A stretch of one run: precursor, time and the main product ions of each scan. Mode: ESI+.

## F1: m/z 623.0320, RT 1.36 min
#1 269.9193;4
#2 287.9310;4
#3 289.9265;5
#4 290.9125;4
#5 291.9243;4
#6 311.9358;4
#7 331.9420;11
#8 351.9485;7
#9 373.9531;4
#10 393.9618;20
#11 395.9586;4
#12 413.9694;14
#13 415.9662;11
#14 455.9807;18
#15 457.9792;7
#16 475.9879;21
#17 477.9846;36
#18 540.0034;86
#19 541.0073;10
#20 558.0141;31
#21 559.0162;3
#22 623.0314;100

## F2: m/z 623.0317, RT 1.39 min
#1 287.9321;5
#2 289.9294;5
#3 290.9121;4
#4 291.9245;4
#5 331.9415;10
#6 333.9369;4
#7 351.9494;7
#8 353.9441;5
#9 373.9542;4
#10 393.9622;20
#11 395.9575;5
#12 413.9699;12
#13 415.9644;13
#14 455.9820;16
#15 457.9772;5
#16 475.9898;19
#17 477.9847;30
#18 478.9833;5
#19 540.0033;91
#20 541.0057;11
#21 558.0149;28
#22 623.0321;100

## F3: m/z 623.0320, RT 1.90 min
#1 125.9611;4
#2 269.9208;4
#3 289.9291;6
#4 291.9243;4
#5 311.9333;4
#6 331.9418;11
#7 349.9536;4
#8 351.9491;9
#9 373.9543;5
#10 393.9629;18
#11 395.9557;4
#12 413.9691;13
#13 415.9644;14
#14 455.9808;16
#15 457.9786;5
#16 475.9891;25
#17 477.9838;38
#18 540.0035;90
#19 541.0061;11
#20 558.0146;29
#21 559.0169;6
#22 623.0323;100

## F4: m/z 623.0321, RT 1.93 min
#1 269.9203;5
#2 287.9329;5
#3 289.9286;7
#4 290.9125;5
#5 291.9223;5
#6 329.9459;4
#7 331.9422;12
#8 351.9500;10
#9 373.9549;5
#10 393.9613;23
#11 413.9698;16
#12 415.9653;11
#13 455.9807;19
#14 457.9763;6
#15 475.9895;19
#16 477.9846;37
#17 478.9801;5
#18 540.0045;97
#19 541.0057;12
#20 558.0154;35
#21 559.0166;5
#22 623.0314;100

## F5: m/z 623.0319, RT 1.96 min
#1 125.9603;4
#2 269.9198;4
#3 287.9320;6
#4 289.9265;6
#5 291.9237;4
#6 331.9409;10
#7 351.9490;7
#8 353.9459;5
#9 371.9585;4
#10 393.9629;22
#11 413.9691;14
#12 415.9659;12
#13 455.9809;19
#14 457.9774;5
#15 475.9882;19
#16 477.9852;35
#17 478.9864;4
#18 540.0034;92
#19 541.0064;11
#20 558.0150;33
#21 559.0167;5
#22 623.0328;100

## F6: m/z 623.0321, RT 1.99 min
#1 125.9605;4
#2 269.9212;4
#3 289.9291;5
#4 311.9355;4
#5 331.9422;11
#6 351.9473;6
#7 353.9454;4
#8 373.9547;4
#9 393.9620;20
#10 395.9568;4
#11 413.9678;14
#12 415.9644;13
#13 455.9818;17
#14 457.9786;6
#15 475.9892;18
#16 477.9834;32
#17 478.9843;3
#18 540.0033;82
#19 541.0063;12
#20 558.0148;28
#21 559.0163;5
#22 623.0322;100

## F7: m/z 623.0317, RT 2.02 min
#1 125.9607;4
#2 269.9216;5
#3 274.9158;4
#4 289.9290;7
#5 290.9122;4
#6 331.9402;9
#7 333.9371;4
#8 351.9484;8
#9 353.9451;6
#10 393.9618;22
#11 413.9692;14
#12 415.9640;12
#13 455.9821;19
#14 457.9782;8
#15 475.9886;21
#16 477.9850;37
#17 478.9822;4
#18 540.0040;95
#19 541.0051;13
#20 558.0143;37
#21 559.0162;4
#22 623.0319;100

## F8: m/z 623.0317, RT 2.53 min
#1 269.9193;3
#2 287.9311;6
#3 289.9285;5
#4 291.9236;5
#5 309.9364;4
#6 329.9455;5
#7 331.9434;10
#8 351.9500;7
#9 353.9464;4
#10 391.9673;3
#11 393.9643;22
#12 395.9585;4
#13 413.9690;14
#14 415.9656;13
#15 455.9798;18
#16 457.9762;6
#17 475.9878;20
#18 477.9841;38
#19 540.0032;79
#20 541.0080;12
#21 558.0131;31
#22 623.0312;100

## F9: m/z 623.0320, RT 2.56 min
#1 204.9547;4
#2 269.9213;5
#3 287.9324;4
#4 289.9269;7
#5 290.9131;4
#6 291.9248;5
#7 331.9430;12
#8 333.9383;4
#9 351.9498;10
#10 353.9442;4
#11 393.9628;21
#12 395.9581;4
#13 413.9673;11
#14 415.9670;12
#15 455.9811;22
#16 457.9781;6
#17 475.9880;23
#18 477.9847;35
#19 540.0031;97
#20 541.0081;11
#21 558.0141;31
#22 623.0319;100

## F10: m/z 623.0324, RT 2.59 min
#1 269.9206;6
#2 287.9323;6
#3 289.9301;7
#4 291.9236;6
#5 331.9439;13
#6 333.9354;5
#7 351.9491;10
#8 353.9458;6
#9 373.9561;5
#10 393.9626;20
#11 413.9693;14
#12 415.9636;15
#13 455.9815;22
#14 457.9774;5
#15 475.9885;18
#16 477.9837;39
#17 478.9821;4
#18 540.0032;100
#19 541.0049;13
#20 558.0142;32
#21 559.0196;4
#22 623.0327;99

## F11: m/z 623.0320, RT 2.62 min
#1 287.9337;5
#2 289.9271;7
#3 329.9479;4
#4 331.9424;12
#5 349.9517;4
#6 351.9490;8
#7 352.9368;4
#8 353.9469;4
#9 373.9515;4
#10 393.9625;24
#11 413.9701;14
#12 415.9663;12
#13 455.9815;20
#14 457.9762;7
#15 475.9891;21
#16 477.9846;37
#17 478.9841;4
#18 540.0033;93
#19 541.0059;8
#20 558.0159;32
#21 559.0172;5
#22 623.0314;100

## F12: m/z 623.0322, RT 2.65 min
#1 287.9323;4
#2 289.9281;6
#3 329.9448;4
#4 331.9414;8
#5 333.9372;4
#6 351.9517;7
#7 353.9453;5
#8 373.9563;3
#9 393.9622;21
#10 395.9553;4
#11 411.9764;3
#12 413.9688;14
#13 415.9671;14
#14 455.9828;18
#15 457.9782;7
#16 475.9906;19
#17 477.9843;35
#18 478.9847;4
#19 540.0032;100
#20 541.0067;9
#21 558.0142;29
#22 623.0324;93

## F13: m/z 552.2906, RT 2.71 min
#1 104.0730;36
#2 107.0519;6
#3 137.0289;5
#4 184.0495;100
#5 258.0903;6
#6 277.1647;7
#7 309.1218;5
#8 534.2747;9
#9 552.2937;25

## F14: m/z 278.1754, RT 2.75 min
#1 91.0180;32
#2 105.0360;48
#3 115.0222;9
#4 117.0375;52
#5 129.0390;24
#6 141.0419;8
#7 155.0589;36
#8 178.0534;37
#9 179.0609;41
#10 180.0657;8
#11 191.0629;100
#12 192.0685;34
#13 193.0772;14
#14 203.0636;36
#15 204.0710;32
#16 205.0798;51
#17 217.0811;9
#18 218.0890;73
#19 219.0929;12
#20 233.1141;85
#21 234.1160;17
#22 278.1757;48

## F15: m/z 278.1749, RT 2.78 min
#1 91.0180;64
#2 105.0359;59
#3 115.0211;13
#4 117.0374;64
#5 118.0412;9
#6 129.0396;23
#7 141.0400;13
#8 155.0578;35
#9 178.0533;38
#10 179.0603;51
#11 191.0629;100
#12 192.0695;36
#13 193.0768;18
#14 203.0637;40
#15 204.0706;38
#16 205.0793;65
#17 217.0797;16
#18 218.0885;74
#19 219.0924;11
#20 233.1130;60
#21 234.1185;9
#22 278.1747;21

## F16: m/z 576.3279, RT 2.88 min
#1 86.0583;4
#2 104.0715;10
#3 124.9689;5
#4 184.0490;100
#5 185.0536;13
#6 305.1258;4
#7 393.2580;9
#8 394.2611;5
#9 517.2546;8
#10 518.2548;4
#11 576.3307;9

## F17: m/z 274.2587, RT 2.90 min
#1 70.0237;3
#2 88.0404;12
#3 102.0576;9
#4 106.0513;13
#5 123.0460;2
#6 212.2174;3
#7 230.2265;6
#8 256.2471;24
#9 257.2490;2
#10 274.2595;100

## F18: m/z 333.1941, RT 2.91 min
#1 79.0151;4
#2 81.0322;2
#3 85.0646;4
#4 91.0182;4
#5 105.0355;3
#6 107.0519;11
#7 108.0545;2
#8 109.0319;1
#9 109.0679;100
#10 110.0718;6
#11 115.0218;2
#12 117.0374;2
#13 119.0540;3
#14 121.0327;1
#15 127.0809;5
#16 131.0569;1
#17 135.0509;51
#18 136.0552;3
#19 137.0663;6
#20 143.0564;1
#21 163.0484;14
#22 177.0638;1

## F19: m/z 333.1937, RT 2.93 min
#1 79.0153;14
#2 95.0147;7
#3 97.0286;6
#4 105.0329;5
#5 107.0527;16
#6 109.0673;100
#7 110.0727;14
#8 117.0369;5
#9 119.0263;6
#10 131.0562;8
#11 133.0708;6
#12 134.0779;7
#13 135.0500;60
#14 136.0547;15
#15 149.0665;5
#16 163.0476;16
#17 171.0578;8
#18 203.0891;5
#19 213.1017;5

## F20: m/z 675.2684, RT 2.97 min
#1 181.0634;5
#2 408.2567;5
#3 409.2711;5
#4 497.1823;5
#5 498.1810;7
#6 557.2039;7
#7 616.2243;8
#8 643.2372;20
#9 644.2461;30
#10 645.2534;20
#11 646.2400;7
#12 647.2458;5
#13 657.2575;29
#14 658.2603;14
#15 675.2649;100

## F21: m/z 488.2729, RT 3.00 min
#1 86.0594;11
#2 98.9498;1
#3 104.0730;28
#4 124.9684;10
#5 133.0736;1
#6 166.0389;1
#7 184.0495;100
#8 185.0538;6
#9 186.0579;2
#10 258.0930;1
#11 305.1968;2
#12 470.2646;3
#13 488.2730;5

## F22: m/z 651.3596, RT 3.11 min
#1 95.0486;6
#2 109.0673;10
#3 113.0635;7
#4 121.0679;6
#5 123.0855;6
#6 127.0806;7
#7 133.0711;9
#8 135.0878;13
#9 137.1058;6
#10 145.0225;6
#11 149.1040;5
#12 151.1221;8
#13 163.0350;16
#14 175.1232;7
#15 184.0532;5
#16 217.1747;59
#17 218.1776;11
#18 235.1868;100
#19 236.1908;18
#20 309.2293;43
#21 310.2350;8
#22 327.2346;7

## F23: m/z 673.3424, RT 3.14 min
#1 101.0233;2
#2 345.1966;2
#3 511.2856;18
#4 512.2883;3
#5 673.3419;100

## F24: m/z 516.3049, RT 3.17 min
#1 81.0315;2
#2 86.0593;4
#3 95.0511;2
#4 104.0728;11
#5 124.9692;9
#6 146.9550;2
#7 149.0692;1
#8 175.1254;1
#9 176.9579;2
#10 184.0501;100
#11 185.0529;5
#12 215.1628;1
#13 217.1755;1
#14 219.1620;1
#15 258.0919;2
#16 304.1153;1
#17 305.1076;13
#18 306.1129;3
#19 323.1179;1
#20 455.2107;10
#21 456.2124;3
#22 516.3066;3

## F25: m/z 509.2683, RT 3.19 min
#1 104.0728;1
#2 105.0373;1
#3 124.9656;1
#4 135.0876;1
#5 173.1101;1
#6 184.0495;15
#7 185.0145;1
#8 185.0526;1
#9 186.0552;1
#10 194.9462;1
#11 203.0308;1
#12 259.0612;1
#13 347.2019;1
#14 448.2328;1
#15 507.2633;1
#16 509.2691;100

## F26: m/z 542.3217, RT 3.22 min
#1 86.0595;5
#2 104.0729;19
#3 105.0761;1
#4 124.9689;7
#5 184.0497;100
#6 185.0530;6
#7 186.0551;1
#8 258.0936;2
#9 524.3102;3
#10 542.3219;10

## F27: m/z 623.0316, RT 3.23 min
#1 287.9323;5
#2 289.9318;6
#3 290.9124;5
#4 309.9385;4
#5 331.9417;7
#6 349.9558;5
#7 351.9526;7
#8 353.9457;5
#9 373.9520;5
#10 393.9626;19
#11 413.9688;11
#12 415.9657;13
#13 455.9807;15
#14 457.9783;5
#15 475.9907;20
#16 477.9852;33
#17 478.9886;4
#18 540.0036;94
#19 541.0076;11
#20 558.0154;23
#21 621.2386;4
#22 623.0318;100

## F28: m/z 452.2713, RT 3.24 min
#1 95.0499;4
#2 109.0676;3
#3 121.0690;2
#4 124.0899;2
#5 137.1001;2
#6 149.1030;4
#7 151.1207;2
#8 154.9862;2
#9 172.9943;3
#10 198.0289;2
#11 219.1883;2
#12 265.0896;2
#13 280.2490;18
#14 281.2521;5
#15 311.2456;100
#16 312.2486;13
#17 313.2520;3

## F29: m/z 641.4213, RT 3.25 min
#1 119.0536;31
#2 121.0691;34
#3 145.0722;48
#4 149.0688;40
#5 157.0745;72
#6 159.0904;47
#7 165.0655;76
#8 169.0748;29
#9 171.0914;52
#10 173.1089;28
#11 183.0934;37
#12 185.1100;33
#13 197.1091;38
#14 203.1219;61
#15 207.1151;33
#16 209.1121;37
#17 215.1222;59
#18 221.1337;88
#19 223.1287;39
#20 549.3570;100
#21 550.3602;35
#22 641.4210;96

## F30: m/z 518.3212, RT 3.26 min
#1 86.0609;13
#2 104.0741;28
#3 124.9690;8
#4 135.0877;3
#5 146.9543;14
#6 179.0829;3
#7 184.0499;100
#8 185.0500;5
#9 307.1250;4
#10 311.2437;13
#11 312.2501;3
#12 325.1337;5
#13 457.2250;62
#14 458.2324;12
#15 503.3363;3
#16 518.3174;6

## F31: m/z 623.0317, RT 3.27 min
#1 287.9341;6
#2 289.9272;5
#3 331.9405;6
#4 333.9378;4
#5 349.9570;4
#6 351.9490;7
#7 353.9448;4
#8 373.9530;5
#9 391.9671;4
#10 393.9636;27
#11 413.9690;11
#12 415.9663;11
#13 455.9829;20
#14 457.9779;6
#15 475.9873;19
#16 477.9835;33
#17 478.9815;5
#18 540.0027;88
#19 541.0089;11
#20 558.0144;33
#21 559.0183;5
#22 623.0319;100

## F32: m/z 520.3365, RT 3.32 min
#1 86.0594;5
#2 104.0729;20
#3 105.0762;1
#4 124.9686;7
#5 184.0498;100
#6 185.0525;6
#7 186.0562;1
#8 258.0941;2
#9 337.2621;3
#10 502.3245;3
#11 503.3273;1
#12 520.3367;10

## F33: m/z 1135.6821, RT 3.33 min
#1 104.0712;22
#2 184.0503;55
#3 520.3364;4
#4 531.2406;4
#5 532.2433;4
#6 542.3309;9
#7 550.3300;6
#8 551.3132;5
#9 568.3381;100
#10 569.3434;37
#11 570.3518;8
#12 590.3187;9
#13 591.3140;4
#14 1135.6857;4

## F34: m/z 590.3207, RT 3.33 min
#1 86.0580;11
#2 97.0315;6
#3 104.0730;32
#4 135.0531;6
#5 146.9544;25
#6 184.0529;10
#7 409.2553;6
#8 531.2458;100
#9 532.2551;29
#10 533.2619;8
#11 587.2662;5

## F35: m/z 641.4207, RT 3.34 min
#1 107.0520;31
#2 119.0540;33
#3 121.0701;42
#4 143.0564;32
#5 145.0723;38
#6 149.0678;29
#7 151.0477;32
#8 157.0739;50
#9 159.0904;43
#10 163.0870;31
#11 165.0657;91
#12 171.0929;66
#13 183.0928;30
#14 185.1086;28
#15 197.1087;42
#16 203.1208;58
#17 209.1127;40
#18 215.1231;45
#19 221.1337;100
#20 549.3532;75
#21 550.3581;40
#22 641.4216;80

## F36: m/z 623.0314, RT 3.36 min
#1 287.9324;5
#2 289.9272;5
#3 292.9111;3
#4 329.9470;3
#5 331.9419;11
#6 333.9382;3
#7 351.9517;10
#8 353.9443;4
#9 393.9617;16
#10 413.9667;11
#11 415.9634;10
#12 416.9499;3
#13 455.9818;17
#14 457.9750;5
#15 475.9913;16
#16 477.9865;35
#17 478.9969;3
#18 540.0033;85
#19 541.0070;10
#20 558.0145;30
#21 559.0114;4
#22 623.0315;100

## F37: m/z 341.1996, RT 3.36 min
#1 105.0351;6
#2 119.0527;9
#3 121.0662;6
#4 129.0399;8
#5 131.0549;42
#6 132.0609;6
#7 142.0490;4
#8 143.0573;9
#9 155.0581;4
#10 156.0649;4
#11 157.0733;11
#12 159.0544;100
#13 160.0573;16
#14 169.0755;6
#15 171.0920;7
#16 183.0919;4
#17 195.0959;5
#18 197.1106;11
#19 207.0938;5
#20 221.1137;6
#21 225.1129;4
#22 281.1761;14

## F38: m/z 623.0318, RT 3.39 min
#1 269.9211;5
#2 274.9187;4
#3 289.9270;5
#4 331.9398;12
#5 351.9495;9
#6 353.9409;4
#7 391.9636;5
#8 393.9619;20
#9 395.9619;5
#10 413.9712;12
#11 415.9655;15
#12 455.9821;18
#13 457.9803;6
#14 475.9902;22
#15 477.9850;31
#16 478.9872;4
#17 540.0028;100
#18 541.0061;15
#19 558.0139;34
#20 559.0135;5
#21 621.2345;5
#22 623.0314;93

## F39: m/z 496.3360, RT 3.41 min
#1 81.0307;2
#2 86.0592;3
#3 98.9487;3
#4 104.0725;14
#5 105.0773;2
#6 124.9688;11
#7 139.0451;2
#8 184.0494;100
#9 185.0512;4
#10 258.0908;5
#11 283.0989;2
#12 309.2266;2
#13 313.2607;3
#14 496.3386;10

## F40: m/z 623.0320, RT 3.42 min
#1 125.9603;4
#2 269.9194;5
#3 270.9680;4
#4 287.9324;4
#5 289.9242;5
#6 329.9454;5
#7 331.9421;12
#8 351.9522;8
#9 373.9536;4
#10 393.9626;21
#11 413.9685;14
#12 415.9644;14
#13 455.9814;18
#14 457.9748;7
#15 475.9906;17
#16 477.9851;27
#17 540.0039;93
#18 541.0074;12
#19 558.0145;37
#20 559.0164;4
#21 621.2310;13
#22 623.0303;100

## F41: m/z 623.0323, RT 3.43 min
#1 287.9338;5
#2 289.9288;6
#3 311.9333;6
#4 329.9475;5
#5 331.9412;12
#6 351.9491;9
#7 353.9463;5
#8 393.9636;21
#9 395.9589;6
#10 413.9719;13
#11 415.9648;14
#12 455.9820;16
#13 457.9777;4
#14 475.9881;23
#15 477.9824;35
#16 478.9913;4
#17 540.0033;95
#18 541.0042;12
#19 558.0135;38
#20 559.0214;4
#21 621.2305;13
#22 623.0333;100

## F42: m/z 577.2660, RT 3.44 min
#1 105.0365;9
#2 121.0688;9
#3 133.0714;13
#4 147.0871;21
#5 149.1037;14
#6 161.1063;24
#7 163.1217;9
#8 171.0933;12
#9 173.1080;13
#10 175.1249;23
#11 185.1062;10
#12 190.9773;11
#13 231.1971;9
#14 241.1763;46
#15 242.1812;9
#16 259.1888;100
#17 260.1907;10
#18 333.2264;16
#19 349.2243;46
#20 350.2300;12
#21 351.2429;75
#22 352.2469;20

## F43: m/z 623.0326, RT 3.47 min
#1 204.9524;5
#2 289.9271;5
#3 291.9239;4
#4 329.9457;5
#5 331.9431;12
#6 351.9499;11
#7 353.9425;6
#8 393.9633;17
#9 395.9564;4
#10 411.9724;4
#11 413.9701;16
#12 415.9636;11
#13 455.9811;22
#14 457.9744;6
#15 475.9888;21
#16 477.9846;48
#17 478.9843;5
#18 540.0024;98
#19 541.0085;16
#20 558.0151;43
#21 559.0182;5
#22 623.0325;100

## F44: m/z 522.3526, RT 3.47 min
#1 86.0591;5
#2 95.0519;4
#3 98.9501;5
#4 104.0720;23
#5 107.0475;4
#6 124.9699;14
#7 184.0500;100
#8 185.0548;9
#9 198.9512;5
#10 251.1051;4
#11 251.2235;5
#12 339.2773;3
#13 504.3379;4
#14 520.3418;3

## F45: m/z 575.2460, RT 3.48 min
#1 177.0884;6
#2 184.0519;12
#3 215.1230;6
#4 235.1105;7
#5 258.0953;6
#6 270.9700;6
#7 288.9851;7
#8 349.2242;100
#9 350.2267;21
#10 573.2381;30
#11 575.2401;13

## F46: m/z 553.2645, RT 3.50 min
#1 81.0321;26
#2 95.0501;17
#3 105.0355;12
#4 109.0302;10
#5 109.0688;15
#6 121.0695;21
#7 123.0869;17
#8 133.0723;24
#9 135.0848;15
#10 137.1028;17
#11 149.1038;11
#12 151.1187;25
#13 161.1046;17
#14 190.9771;10
#15 217.1753;100
#16 218.1795;12
#17 235.1857;85
#18 236.1880;15
#19 248.9846;8
#20 309.2300;22
#21 325.2242;58
#22 326.2354;8

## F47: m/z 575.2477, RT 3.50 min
#1 153.0605;6
#2 184.0524;6
#3 235.1896;5
#4 270.9691;5
#5 287.0167;4
#6 288.9858;5
#7 341.0404;6
#8 345.0179;8
#9 349.2266;53
#10 350.2321;8
#11 477.2809;5
#12 573.2294;100
#13 575.2394;11

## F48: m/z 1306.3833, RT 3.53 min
#1 576.1602;23
#2 577.1677;18
#3 578.1700;11
#4 579.1673;7
#5 593.1659;100
#6 594.1696;52
#7 595.1689;24
#8 609.1952;16
#9 611.1781;21
#10 612.1789;18
#11 621.1630;30
#12 622.1617;14
#13 623.1658;10
#14 635.1808;36
#15 636.1859;24
#16 637.1831;11
#17 653.1893;61
#18 654.1934;37
#19 655.1859;17
#20 671.1982;34
#21 672.2070;22
#22 673.1996;10

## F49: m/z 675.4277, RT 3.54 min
#1 109.0689;24
#2 149.0683;28
#3 184.0507;70
#4 253.1171;23
#5 404.1881;37
#6 432.1881;15
#7 492.2072;20
#8 493.2166;14
#9 549.2172;16
#10 550.2109;25
#11 553.2454;10
#12 554.2487;17
#13 555.2539;10
#14 563.2330;11
#15 581.2383;43
#16 582.2469;18
#17 613.2678;53
#18 614.2681;19
#19 623.2488;17
#20 641.2607;100
#21 642.2634;54
#22 673.2910;17

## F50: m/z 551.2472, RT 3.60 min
#1 137.0689;7
#2 149.0694;6
#3 184.0500;10
#4 185.0519;4
#5 212.9643;5
#6 248.9827;10
#7 285.2239;7
#8 305.2037;5
#9 325.2222;100
#10 326.2267;16
#11 327.2314;9
#12 341.0386;8
#13 367.2348;6
#14 454.2769;5
#15 551.2396;10

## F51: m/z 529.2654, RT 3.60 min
#1 71.0452;7
#2 83.0486;3
#3 95.0506;9
#4 97.0652;4
#5 99.0811;5
#6 109.0675;19
#7 111.0841;6
#8 123.0841;9
#9 127.0087;4
#10 137.1044;7
#11 179.0832;4
#12 184.0501;8
#13 190.9749;5
#14 211.1848;79
#15 212.1896;13
#16 229.1967;9
#17 285.2276;100
#18 286.2309;21
#19 287.2325;3
#20 303.2419;7
#21 326.1855;3

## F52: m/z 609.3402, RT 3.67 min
#1 184.0493;3
#2 447.2113;2
#3 458.1986;2
#4 477.2158;2
#5 517.2157;3
#6 518.2162;3
#7 519.2338;9
#8 520.2385;4
#9 521.2116;3
#10 531.2278;3
#11 549.1769;2
#12 549.2470;7
#13 550.2606;4
#14 573.2411;2
#15 580.2618;2
#16 591.2619;20
#17 592.2642;6
#18 606.3636;2
#19 606.4252;2
#20 607.2607;2
#21 607.3273;5
#22 609.3382;100

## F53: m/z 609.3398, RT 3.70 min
#1 109.0682;2
#2 115.0548;3
#3 121.0696;2
#4 133.0556;2
#5 137.0299;2
#6 195.0802;2
#7 277.1248;2
#8 337.2791;2
#9 338.2594;2
#10 446.2005;2
#11 532.1725;1
#12 549.2608;2
#13 591.2597;5
#14 592.2717;4
#15 606.4273;2
#16 607.2578;6
#17 607.3157;5
#18 609.3399;100

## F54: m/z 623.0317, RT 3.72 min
#1 291.9228;5
#2 331.9419;11
#3 351.9483;9
#4 393.9622;22
#5 413.9678;15
#6 415.9666;16
#7 420.2228;8
#8 455.9828;17
#9 457.9770;7
#10 475.9886;19
#11 477.2236;17
#12 477.9858;36
#13 492.2537;6
#14 521.2139;9
#15 535.2315;6
#16 536.2401;6
#17 540.0034;89
#18 541.0054;12
#19 549.2485;7
#20 558.0154;29
#21 608.2623;13
#22 623.0319;100

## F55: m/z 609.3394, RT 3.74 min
#1 295.0992;2
#2 476.2149;14
#3 477.2210;7
#4 494.2240;4
#5 495.2267;2
#6 510.2216;3
#7 527.2637;2
#8 531.2370;6
#9 532.2399;7
#10 549.2484;15
#11 550.2566;5
#12 565.2760;2
#13 567.2627;2
#14 569.2349;17
#15 570.2431;6
#16 571.2640;3
#17 591.2565;4
#18 592.2535;2
#19 607.2555;4
#20 607.3242;9
#21 607.4203;2
#22 609.3386;100

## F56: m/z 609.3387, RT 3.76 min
#1 121.0685;2
#2 177.0998;3
#3 335.1735;3
#4 460.2211;2
#5 461.2158;3
#6 475.2253;3
#7 476.2134;6
#8 503.2520;2
#9 504.1870;3
#10 531.2370;11
#11 532.2385;8
#12 549.1726;3
#13 549.2507;18
#14 550.2551;7
#15 571.2499;2
#16 591.2556;5
#17 607.2595;7
#18 607.3127;3
#19 607.3870;2
#20 609.3404;100

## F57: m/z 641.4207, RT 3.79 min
#1 109.0678;100
#2 119.0534;25
#3 121.0702;16
#4 131.0539;16
#5 133.0706;20
#6 135.0512;30
#7 143.0579;24
#8 145.0728;20
#9 147.0522;45
#10 149.0685;62
#11 157.0745;29
#12 159.0541;31
#13 171.0927;17
#14 173.0718;16
#15 173.1084;22
#16 183.0929;16
#17 197.1101;26
#18 199.1258;28
#19 209.1118;15
#20 215.1227;40
#21 225.1080;17
#22 235.1289;15

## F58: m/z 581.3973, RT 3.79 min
#1 105.0364;30
#2 109.0668;100
#3 119.0534;32
#4 131.0561;25
#5 133.0735;37
#6 135.0510;33
#7 143.0582;32
#8 145.0735;42
#9 147.0513;36
#10 149.0689;50
#11 157.0743;52
#12 159.0539;29
#13 161.0703;34
#14 183.0957;29
#15 195.0951;39
#16 197.1087;37
#17 209.1112;26
#18 215.1221;27
#19 221.1122;38
#20 245.1158;24
#21 275.1633;23
#22 581.3974;25

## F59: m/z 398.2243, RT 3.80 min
#1 109.0687;4
#2 113.0287;4
#3 131.0605;5
#4 138.0625;8
#5 148.9953;100
#6 149.9986;8
#7 167.0083;7
#8 223.0716;4
#9 224.0512;7
#10 240.0847;32
#11 241.0843;4
#12 250.0683;7
#13 251.0702;6
#14 252.0477;8
#15 266.0624;12
#16 267.0734;9
#17 268.0810;19
#18 269.0916;6
#19 315.1292;4
#20 369.1800;10
#21 398.2230;35

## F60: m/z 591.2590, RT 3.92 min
#1 431.1803;2
#2 447.2113;6
#3 459.2125;4
#4 460.2199;11
#5 461.2272;11
#6 462.2323;4
#7 473.2271;3
#8 487.2438;4
#9 492.2472;4
#10 505.2198;12
#11 506.2227;3
#12 531.2355;4
#13 532.2405;4
#14 533.2515;100
#15 534.2549;31
#16 535.2582;4
#17 561.2458;3
#18 564.2343;6
#19 565.2774;6
#20 575.2618;2
#21 589.2431;8
#22 591.2591;33

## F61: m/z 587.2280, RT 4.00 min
#1 455.2158;8
#2 456.2232;4
#3 481.1966;4
#4 482.2040;5
#5 483.2140;16
#6 484.2172;10
#7 485.2241;2
#8 496.1866;2
#9 497.1873;1
#10 499.2061;3
#11 500.2173;6
#12 501.2192;2
#13 511.2096;18
#14 512.2118;9
#15 513.2165;2
#16 527.2034;14
#17 528.2073;6
#18 533.2542;12
#19 543.2372;14
#20 544.2424;6
#21 545.2426;2
#22 587.2285;100

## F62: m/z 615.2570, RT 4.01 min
#1 123.0098;9
#2 149.0641;5
#3 153.0268;4
#4 181.0587;8
#5 205.0652;5
#6 223.0894;4
#7 253.1331;5
#8 277.1246;6
#9 309.1101;4
#10 367.1657;5
#11 498.2102;5
#12 510.2173;5
#13 515.2316;4
#14 531.2007;4
#15 539.2379;100
#16 540.2394;29
#17 541.2476;9
#18 559.2298;5
#19 587.2281;6
#20 612.2861;6
#21 613.2712;6
#22 613.3449;6

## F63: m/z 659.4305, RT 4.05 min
#1 494.2624;25
#2 495.2596;17
#3 509.2495;21
#4 510.2595;39
#5 511.2662;46
#6 512.2692;17
#7 521.2517;32
#8 522.2560;23
#9 537.2466;73
#10 538.2524;56
#11 539.2579;26
#12 553.2764;40
#13 554.2826;20
#14 581.2755;49
#15 582.2776;31
#16 597.2708;86
#17 598.2758;52
#18 599.2770;19
#19 613.3022;100
#20 614.3058;51
#21 625.2661;61
#22 626.2704;29

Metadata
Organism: Pseudo-nitzschia multistriata
Acquired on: impact HD
Study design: and exo-metabolomes of different Pseudo-nitzschia multistriata diatom strains were profiled by LC-MS/MS. Cell pellets (endometabolome) and culture medium extracts (exometabolome) from many strains were analysed, together with medium blanks and QC runs.
Material: cells (endometabolome)
Data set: Pseudo-nitzschia multistriata
Keywords: Pseudo-nitzschia, Natural Products, Endometabolome, Exometabolome
Repository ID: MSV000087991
